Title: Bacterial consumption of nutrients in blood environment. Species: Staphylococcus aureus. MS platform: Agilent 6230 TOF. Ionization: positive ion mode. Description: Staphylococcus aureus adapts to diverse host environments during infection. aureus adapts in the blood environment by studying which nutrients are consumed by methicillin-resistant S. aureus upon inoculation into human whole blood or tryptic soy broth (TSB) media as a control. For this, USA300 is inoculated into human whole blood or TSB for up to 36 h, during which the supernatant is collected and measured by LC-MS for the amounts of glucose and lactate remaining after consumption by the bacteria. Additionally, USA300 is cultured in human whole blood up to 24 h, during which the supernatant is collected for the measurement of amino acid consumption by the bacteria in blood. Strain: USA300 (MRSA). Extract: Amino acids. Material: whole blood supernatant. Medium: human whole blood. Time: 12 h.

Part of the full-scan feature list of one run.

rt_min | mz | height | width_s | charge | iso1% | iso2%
12.45 | 244.095 | 1.2e5 | 37 | - | - | -
12.45 | 208.044 | 7.4e4 | 32 | - | - | -
12.46 | 315.028 | 6.6e4 | 30 | 1 | 29 | -
12.50 | 245.114 | 6.6e4 | 17 | - | - | -
12.51 | 228.098 | 4.8e4 | 22 | - | - | -
12.51 | 227.089 | 4.5e4 | 16 | - | - | -
12.53 | 203.059 | 3.7e4 | 35 | - | - | -
12.83 | 294.009 | 4.8e4 | 34 | - | - | -
12.83 | 133.584 | 4.5e4 | 8 | - | - | -
12.83 | 266.166 | 4.2e4 | 9 | - | - | -
12.85 | 269.112 | 4.6e4 | 18 | - | - | -
12.86 | 189.177 | 7.3e4 | 5 | - | - | -
12.86 | 352.051 | 4.5e4 | 35 | 1 | 18 | 17
12.88 | 103.123 | 1.3e5 | 12 | - | - | -
12.88 | 311.024 | 8.7e4 | 35 | 1 | 12 | -
12.88 | 292.012 | 5.1e4 | 33 | - | - | -
12.88 | 252.983 | 4.8e4 | 33 | - | - | -
12.90 | 188.178 | 4.6e5 | 11 | - | - | -
12.90 | 250.986 | 4.7e4 | 31 | - | - | -
12.90 | 369.066 | 3.7e4 | 33 | - | - | -
12.91 | 195.066 | 1.3e5 | 74 | - | - | -
12.91 | 309.028 | 7.5e4 | 32 | - | - | -
12.91 | 208.060 | 5.6e4 | 12 | - | - | -
12.91 | 83.050 | 4.6e4 | 14 | - | - | -
12.98 | 189.164 | 6.9e4 | 4 | - | - | -
12.98 | 141.103 | 5.4e4 | 11 | - | - | -
12.98 | 167.069 | 4.6e4 | 77 | - | - | -
13.01 | 149.020 | 1.2e5 | 167 | - | - | -
13.03 | 207.066 | 4.2e5 | 83 | - | - | -
13.03 | 179.071 | 3.6e5 | 80 | - | - | -
13.03 | 72.081 | 1.1e5 | 28 | - | - | -
13.03 | 208.062 | 4.8e4 | 127 | - | - | -
13.03 | 158.005 | 4.5e4 | 42 | - | - | -
13.05 | 199.031 | 6.6e4 | 48 | - | - | -
13.05 | 221.116 | 5.0e4 | 192 | - | - | -
13.06 | 106.086 | 6.5e4 | 8 | - | - | -
13.08 | 241.110 | 5.3e4 | 150 | - | - | -
13.13 | 239.114 | 4.7e4 | 173 | - | - | -
13.18 | 146.166 | 7.8e5 | 9 | 1 | 10 | -
13.20 | 103.089 | 3.9e4 | 39 | - | - | -
13.21 | 160.181 | 1.8e5 | 11 | 1 | 10 | -
13.23 | 287.248 | 1.8e5 | 13 | 1 | 17 | -
13.31 | 133.133 | 4.0e5 | 21 | - | - | -
13.45 | 203.226 | 7.5e4 | 11 | 1 | 13 | -
15.68 | 61.008 | 4.0e4 | 10 | - | - | -
15.76 | 127.031 | 4.0e4 | 79 | - | - | -
16.54 | 269.107 | 6.8e4 | 254 | - | - | -
19.76 | 197.115 | 1.3e5 | 347 | - | - | -
20.24 | 269.115 | 4.9e4 | 15 | - | - | -
20.39 | 197.079 | 9.5e4 | 347 | - | - | -
20.51 | 269.115 | 5.4e4 | 21 | - | - | -
21.34 | 269.115 | 5.0e4 | 21 | - | - | -
21.44 | 295.157 | 4.0e4 | 15 | - | - | -
21.74 | 106.086 | 8.6e4 | 430 | - | - | -
22.17 | 197.108 | 1.3e5 | 9 | - | - | -
22.27 | 179.077 | 1.1e5 | 12 | - | - | -
22.69 | 197.108 | 1.3e5 | 10 | - | - | -
22.69 | 269.116 | 4.7e4 | 15 | - | - | -
23.21 | 197.079 | 9.2e4 | 41 | - | - | -
23.42 | 197.115 | 1.3e5 | 41 | - | - | -
